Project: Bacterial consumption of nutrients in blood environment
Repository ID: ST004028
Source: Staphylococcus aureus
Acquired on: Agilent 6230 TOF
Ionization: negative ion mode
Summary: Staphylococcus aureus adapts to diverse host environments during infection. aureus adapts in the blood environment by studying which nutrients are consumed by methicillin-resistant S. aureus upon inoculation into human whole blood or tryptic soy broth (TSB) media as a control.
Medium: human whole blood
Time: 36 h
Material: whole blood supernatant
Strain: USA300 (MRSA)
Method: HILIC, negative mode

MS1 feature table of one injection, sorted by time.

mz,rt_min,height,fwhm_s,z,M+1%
220.955,9.25,7.9e3,11,-,-
297.150,9.27,9.0e3,51,-,-
158.985,9.28,1.2e4,11,-,-
694.789,9.28,6.6e3,12,-,-
332.990,9.33,1.2e4,28,-,-
266.936,9.33,1.1e4,26,-,-
57.976,9.33,9.8e3,91,-,-
418.882,9.35,7.3e3,72,-,-
145.974,9.37,1.6e4,41,-,-
1021.643,9.37,1.1e4,5,-,-
331.001,9.37,1.0e4,37,-,-
269.087,9.40,1.4e4,38,-,-
223.078,9.40,1.1e4,14,-,-
756.808,9.40,6.7e3,7,-,-
181.978,9.45,1.7e4,73,-,-
213.017,9.45,8.7e3,11,-,-
806.739,9.45,7.7e3,53,-,-
738.753,9.45,7.0e3,106,-,-
872.727,9.47,1.1e4,40,-,-
301.069,9.48,1.2e4,72,-,-
266.938,9.48,1.1e4,7,-,-
223.074,9.48,9.3e3,11,-,-
654.790,9.48,8.2e3,124,-,-
1024.669,9.48,6.5e3,13,-,-
736.753,9.50,1.5e4,85,-,-
956.689,9.50,7.9e3,51,-,-
888.700,9.52,1.0e4,48,-,-
778.737,9.53,7.5e3,126,-,-
226.055,9.53,6.7e3,9,-,-
266.936,9.55,1.4e4,19,-,-
710.752,9.57,7.5e3,122,-,-
820.713,9.58,1.1e4,79,1,42
940.668,9.60,8.1e3,17,-,-
950.672,9.63,1.1e4,20,1,53
111.881,9.67,9.4e3,6,-,-
1017.659,9.67,8.1e3,21,1,95
728.729,9.67,7.0e3,100,-,-
949.670,9.68,1.6e4,18,-,-
250.122,9.68,1.2e4,9,-,-
434.856,9.68,7.6e3,109,-,-
296.977,9.68,6.5e3,40,-,-
223.044,9.73,8.9e3,55,-,-
296.099,9.75,1.8e4,48,-,-
250.962,9.75,6.7e3,37,-,-
364.087,9.77,1.7e4,30,-,-
248.039,9.77,9.1e3,114,-,-
586.805,9.77,8.2e3,98,-,-
242.020,9.77,7.5e3,142,-,-
1022.627,9.78,8.0e3,16,-,-
250.121,9.80,1.3e4,8,-,-
181.976,9.80,1.3e4,8,-,-
516.818,9.82,2.1e4,78,-,-
670.766,9.83,8.4e3,82,-,-
296.979,9.83,8.4e3,77,-,-
251.104,9.83,6.7e3,7,-,-
364.869,9.85,2.8e4,79,-,-
668.766,9.85,1.8e4,76,-,-
616.756,9.85,7.7e3,72,-,-
138.019,9.87,2.0e4,85,-,-
211.087,9.87,1.5e4,58,-,-
752.727,9.87,1.2e4,70,-,-
380.844,9.87,1.1e4,63,-,-
920.659,9.87,9.3e3,74,-,-
340.232,9.87,9.2e3,75,-,-
768.704,9.87,8.0e3,61,-,-
810.692,9.87,7.8e3,94,-,-
157.008,9.87,7.1e3,80,-,-
794.715,9.87,7.1e3,111,-,-
836.690,9.88,8.6e3,71,-,-
904.674,9.88,7.7e3,76,-,-
296.882,9.90,1.6e4,70,-,-
754.729,9.90,6.9e3,92,-,-
518.818,9.92,8.2e3,91,-,-
156.962,9.92,8.2e3,32,-,-
216.021,9.92,8.0e3,38,-,-
194.102,9.93,3.7e4,37,-,-
198.946,9.93,1.4e4,101,-,-
279.076,9.95,2.1e4,35,-,-
331.081,9.95,1.6e4,46,-,-
263.093,9.95,1.1e4,37,-,-
212.919,9.97,3.0e4,79,-,-
339.227,9.97,2.8e4,104,-,-
301.000,9.97,1.9e4,73,-,-
684.742,9.97,1.1e4,75,-,-
302.998,9.97,1.1e4,69,-,-
686.745,9.97,6.6e3,70,-,-
366.869,9.98,7.8e3,82,-,-
282.908,9.98,7.7e3,48,-,-
252.059,9.98,6.6e3,12,-,-
532.793,10.00,1.2e4,63,-,-
264.108,10.00,7.9e3,28,-,-
919.662,10.00,7.6e3,79,-,-
105.960,10.00,7.1e3,201,-,-
198.010,10.02,1.1e4,15,-,-
217.013,10.02,7.0e3,37,-,-
310.115,10.03,1.3e4,23,-,-
270.880,10.03,9.8e3,85,-,-
111.882,10.03,8.5e3,8,-,-
658.742,10.03,8.3e3,85,-,-
187.972,10.03,7.9e3,92,-,-
563.151,10.03,7.7e3,15,-,-
262.912,10.03,6.7e3,44,-,-
744.704,10.03,6.5e3,55,-,-
812.694,10.03,6.5e3,79,-,-
230.945,10.05,7.6e3,71,-,-
602.780,10.05,7.3e3,76,-,-
448.831,10.08,1.6e4,71,-,-
251.098,10.08,7.3e3,51,-,-
145.968,10.12,2.3e4,7,-,-
378.102,10.12,1.8e4,26,-,-
600.779,10.12,1.5e4,74,-,-
176.045,10.13,1.4e4,168,-,-
403.263,10.15,3.3e4,115,-,-
422.830,10.15,9.7e3,102,-,-
515.388,10.15,9.4e3,94,-,-
438.804,10.15,6.7e3,59,-,-
590.756,10.17,6.4e3,79,-,-
642.766,10.18,8.9e3,117,-,-
177.064,10.18,8.6e3,127,-,-
629.381,10.18,7.3e3,109,-,-
151.050,10.20,2.3e4,165,-,-
461.335,10.20,1.8e4,101,-,-
581.525,10.20,1.0e4,150,1,53
326.186,10.20,7.7e3,71,-,-
623.445,10.20,6.8e3,257,-,-
579.380,10.22,1.1e4,156,1,57
255.960,10.22,6.6e3,51,-,-
145.963,10.23,2.4e4,6,-,-
507.338,10.23,1.7e4,148,-,-
214.007,10.23,7.6e3,22,-,-
354.842,10.23,7.4e3,72,-,-
506.792,10.25,8.6e3,63,-,-
404.267,10.27,1.2e4,116,-,-
1022.588,10.27,9.4e3,24,-,-
522.322,10.27,7.8e3,48,-,-
275.165,10.27,7.3e3,4,-,-
660.742,10.27,6.4e3,54,-,-
386.053,10.30,9.4e3,55,-,-
940.642,10.30,7.4e3,27,-,-
112.039,10.32,2.8e4,110,-,-
237.087,10.32,2.6e4,117,-,-
301.068,10.32,1.4e4,118,-,-
815.477,10.32,1.1e4,37,-,-
490.817,10.32,9.8e3,120,-,-
561.394,10.32,7.9e3,82,-,-
649.512,10.33,2.3e4,126,1,43
1021.652,10.33,1.2e4,7,-,-
742.705,10.33,7.4e3,72,-,-
145.965,10.35,2.5e4,25,-,-
574.779,10.35,9.2e3,107,-,-
226.055,10.35,7.9e3,58,-,-
814.473,10.37,3.2e4,36,-,-
735.452,10.37,7.0e3,29,1,63
135.970,10.38,2.7e4,193,-,-
220.946,10.40,1.2e4,12,-,-
162.946,10.40,6.9e3,7,-,-
576.778,10.42,7.4e3,66,-,-
275.163,10.42,7.3e3,21,-,-
325.183,10.43,3.3e4,153,-,-
495.302,10.43,1.9e4,54,1,44
297.151,10.43,1.8e4,159,-,-
288.191,10.43,1.3e4,32,-,-
120.927,10.43,8.0e3,100,-,-
66.000,10.43,7.5e3,114,-,-
196.024,10.43,7.0e3,82,-,-
301.993,10.45,9.7e3,29,-,-
471.106,10.47,9.7e3,61,-,-
726.728,10.47,7.8e3,100,-,-
218.935,10.48,4.0e4,63,-,-
356.179,10.48,3.1e4,31,1,21
204.089,10.48,1.2e4,67,-,-
449.269,10.48,9.3e3,92,1,43
329.991,10.48,7.2e3,82,-,-
305.181,10.48,6.5e3,12,-,-
605.142,10.50,2.8e4,102,-,-
312.170,10.50,8.9e3,152,-,-
473.105,10.52,7.3e3,55,-,-
118.930,10.53,1.8e4,111,-,-
644.768,10.53,6.5e3,129,-,-
172.951,10.55,7.8e3,11,-,-
99.972,10.55,7.0e3,89,-,-
282.911,10.55,6.8e3,26,-,-
90.147,10.57,1.1e4,6,-,-
213.939,10.60,3.2e4,77,-,-
220.950,10.60,1.4e4,19,-,-
607.139,10.60,7.2e3,103,-,-
240.087,10.62,1.8e4,113,-,-
298.152,10.62,1.1e4,45,-,-
145.969,10.65,2.5e4,12,-,-
162.943,10.65,7.4e3,24,-,-
606.145,10.67,7.9e3,99,-,-
517.256,10.68,9.5e3,111,-,-
260.999,10.70,9.4e3,17,-,-
172.952,10.70,8.1e3,7,-,-
275.007,10.70,6.8e3,38,-,-
239.016,10.72,2.5e4,15,-,-
223.048,10.72,1.1e4,11,-,-
303.986,10.72,9.0e3,88,-,-
480.133,10.72,8.4e3,13,-,-
286.027,10.72,8.4e3,25,-,-
276.981,10.72,8.2e3,7,-,-
415.043,10.72,8.0e3,54,-,-
280.111,10.72,7.9e3,13,-,-
152.983,10.72,6.5e3,7,-,-
366.138,10.73,1.4e4,31,-,-
486.231,10.73,6.5e3,10,-,-
321.082,10.77,2.0e4,27,1,20
338.868,10.77,9.9e3,122,-,-
253.093,10.77,7.8e3,13,-,-
217.016,10.78,8.4e3,7,-,-
788.761,10.80,7.5e3,65,-,-
558.805,10.82,8.9e3,144,-,-
286.950,10.82,7.4e3,11,-,-
254.905,10.83,1.3e4,66,-,-
269.087,10.83,9.3e3,6,-,-
174.956,10.83,8.0e3,43,-,-
270.883,10.83,6.6e3,15,-,-
397.080,10.85,1.1e4,12,-,-
211.080,10.85,7.2e3,22,-,-
694.775,10.87,7.5e3,79,-,-
145.972,10.90,2.3e4,42,-,-
704.800,10.90,1.1e4,68,-,-
174.958,10.90,9.2e3,14,-,-
772.784,10.90,8.3e3,47,-,-
688.826,10.90,7.5e3,7,-,-
275.002,10.92,7.3e3,8,-,-
212.918,10.97,1.4e4,14,-,-
269.084,10.97,1.1e4,10,-,-
687.305,10.97,9.8e3,9,-,-
280.110,10.97,9.4e3,18,-,-
337.076,10.98,2.5e4,24,-,-
677.277,10.98,1.3e4,9,1,40
57.976,10.98,1.1e4,116,-,-
626.790,11.00,9.4e3,108,-,-
762.761,11.00,7.7e3,49,-,-
762.328,11.02,8.4e3,7,-,-
247.923,11.02,7.4e3,72,-,-
748.314,11.07,2.6e4,8,1,44
296.100,11.07,1.8e4,28,-,-
758.344,11.07,1.3e4,6,-,-
474.843,11.07,9.4e3,93,-,-
725.282,11.07,7.7e3,8,-,-
415.045,11.07,7.2e3,18,-,-
162.943,11.07,6.9e3,15,-,-
270.880,11.07,6.5e3,13,-,-
611.290,11.08,1.3e4,7,1,43
1021.650,11.08,1.3e4,21,-,-
198.953,11.08,1.0e4,23,-,-
275.007,11.08,8.4e3,8,-,-
712.338,11.08,7.7e3,7,-,-
266.941,11.10,1.4e4,10,-,-
111.878,11.10,1.0e4,11,-,-
302.999,11.10,8.4e3,11,-,-
188.916,11.10,6.6e3,77,-,-
301.989,11.12,1.1e4,72,-,-
688.820,11.12,8.3e3,28,-,-
217.016,11.12,7.7e3,11,-,-
732.316,11.12,7.3e3,5,-,-
186.917,11.13,1.5e4,120,-,-
406.856,11.13,9.6e3,141,-,-
272.076,11.13,6.8e3,14,-,-
216.020,11.15,8.4e3,66,-,-
604.856,11.15,6.9e3,15,-,-
364.087,11.17,2.7e4,12,-,-
682.327,11.17,1.7e4,7,1,43
796.318,11.17,7.0e3,8,-,-
704.288,11.18,1.3e4,7,-,-
620.841,11.18,1.2e4,57,-,-
250.121,11.18,9.1e3,5,-,-
214.954,11.18,6.8e3,10,-,-
339.216,11.20,1.1e4,8,-,-
258.920,11.20,1.0e4,11,-,-
226.048,11.22,9.5e3,13,-,-
217.014,11.22,8.7e3,7,-,-
152.989,11.22,7.6e3,15,-,-
96.969,11.23,3.0e4,95,-,-
90.144,11.23,1.2e4,11,-,-
246.935,11.23,8.6e3,26,-,-
775.325,11.25,1.3e4,7,1,48
200.934,11.25,7.4e3,15,-,-
378.102,11.27,2.2e4,11,-,-
155.058,11.27,7.6e3,8,-,-
310.115,11.27,6.9e3,10,-,-
290.036,11.28,3.1e4,6,-,-
239.040,11.28,1.1e4,6,-,-
268.053,11.28,1.1e4,8,-,-
280.915,11.30,1.5e4,9,-,-
141.984,11.30,1.2e4,36,-,-
340.064,11.30,9.0e3,31,-,-
307.150,11.32,6.6e3,7,-,-
217.017,11.33,8.6e3,13,-,-
164.955,11.35,1.0e4,71,-,-
262.919,11.35,8.1e3,14,-,-
219.959,11.35,8.1e3,9,-,-
1021.674,11.37,1.3e4,12,-,-
610.816,11.37,9.5e3,53,-,-
1022.657,11.37,8.4e3,10,-,-
81.979,11.37,6.8e3,28,-,-
104.953,11.38,2.4e4,79,-,-
279.077,11.38,2.2e4,26,-,-
252.057,11.38,9.9e3,8,-,-
200.937,11.38,7.3e3,7,-,-
336.934,11.38,6.9e3,12,-,-
262.089,11.40,3.0e4,25,-,-
90.152,11.40,1.3e4,9,-,-
182.988,11.40,1.3e4,116,-,-
284.005,11.40,7.1e3,19,-,-
194.101,11.42,1.2e4,16,-,-
604.866,11.42,1.0e4,34,-,-
542.830,11.42,9.7e3,59,-,-
390.881,11.42,9.2e3,56,-,-
494.019,11.42,8.7e3,78,-,-
526.854,11.42,7.8e3,46,-,-
270.054,11.42,7.0e3,28,-,-
308.920,11.42,6.8e3,25,-,-
232.941,11.42,6.7e3,11,-,-
392.883,11.42,6.5e3,29,-,-
267.056,11.43,1.6e4,9,-,-
1021.692,11.43,1.3e4,9,-,-
248.040,11.43,1.2e4,53,-,-
199.068,11.43,8.3e3,7,-,-
172.948,11.45,1.5e4,50,-,-
198.957,11.45,1.1e4,14,-,-
252.061,11.45,9.5e3,10,-,-
688.827,11.45,8.0e3,24,-,-
678.800,11.45,7.4e3,52,-,-
300.064,11.45,6.8e3,21,-,-
536.882,11.47,1.6e4,55,-,-
594.839,11.47,7.3e3,51,-,-
247.925,11.47,7.0e3,17,-,-
374.905,11.47,7.0e3,40,-,-
672.846,11.47,6.7e3,25,-,-
86.987,11.48,3.1e4,71,-,-
213.942,11.48,2.5e4,6,-,-
468.895,11.48,1.9e4,54,1,17
348.900,11.48,1.3e4,5,-,-
182.987,11.48,1.2e4,18,-,-
458.868,11.48,8.9e3,53,-,-
136.986,11.50,3.1e4,75,-,-
162.946,11.50,7.8e3,36,-,-
340.067,11.50,7.7e3,14,-,-
356.179,11.52,2.0e4,13,-,-
238.930,11.52,1.8e4,46,-,-
322.893,11.52,1.3e4,76,-,-
452.920,11.52,1.1e4,42,-,-
194.973,11.53,3.3e4,54,-,-
286.027,11.53,2.4e4,32,-,-
223.045,11.53,2.1e4,36,-,-
217.014,11.53,1.0e4,12,-,-
152.990,11.53,7.1e3,10,-,-
276.942,11.53,6.8e3,33,-,-
206.960,11.55,3.2e4,26,-,-
188.969,11.55,2.7e4,25,-,-
160.954,11.55,2.2e4,25,-,-
246.937,11.55,1.3e4,18,-,-
200.935,11.55,1.2e4,8,-,-
1037.993,11.55,9.8e3,12,-,-
257.956,11.55,9.3e3,8,-,-
360.982,11.55,8.6e3,16,-,-
336.931,11.55,8.2e3,13,-,-
289.054,11.55,7.8e3,10,-,-
307.149,11.57,3.6e4,7,1,17
283.008,11.57,2.8e4,29,1,26
318.116,11.57,2.4e4,31,-,-
297.044,11.57,2.4e4,7,1,26
275.001,11.57,1.8e4,26,-,-
159.064,11.57,1.4e4,10,-,-
203.053,11.57,1.4e4,8,-,-
178.942,11.57,1.4e4,30,-,-
421.145,11.57,1.3e4,6,-,-
362.189,11.57,1.3e4,5,-,-
365.036,11.57,1.2e4,9,-,-
230.948,11.57,1.2e4,33,-,-
417.045,11.57,1.2e4,7,-,-
306.918,11.57,1.2e4,43,-,-
216.023,11.57,9.9e3,6,-,-
250.128,11.57,9.8e3,27,-,-
501.008,11.57,9.8e3,6,-,-
304.052,11.57,8.3e3,4,-,-
485.031,11.57,7.7e3,7,-,-
287.019,11.57,7.5e3,9,-,-
636.980,11.57,7.1e3,4,-,-
568.996,11.57,6.8e3,4,-,-
268.971,11.57,6.6e3,18,-,-
313.184,11.58,4.0e4,5,1,19
145.096,11.58,3.0e4,5,-,-
342.996,11.58,2.3e4,9,-,-
220.953,11.58,2.3e4,5,-,-
187.973,11.58,2.2e4,15,-,-
334.933,11.58,1.9e4,16,-,-
286.951,11.58,1.7e4,25,-,-
349.059,11.58,1.5e4,6,-,-
192.938,11.58,1.4e4,20,-,-
339.216,11.58,1.4e4,8,-,-
344.991,11.58,1.4e4,13,-,-
348.905,11.58,1.2e4,8,-,-
265.942,11.58,1.2e4,41,-,-
205.964,11.58,1.2e4,15,-,-
191.103,11.58,1.1e4,6,-,-
296.975,11.58,1.0e4,27,-,-
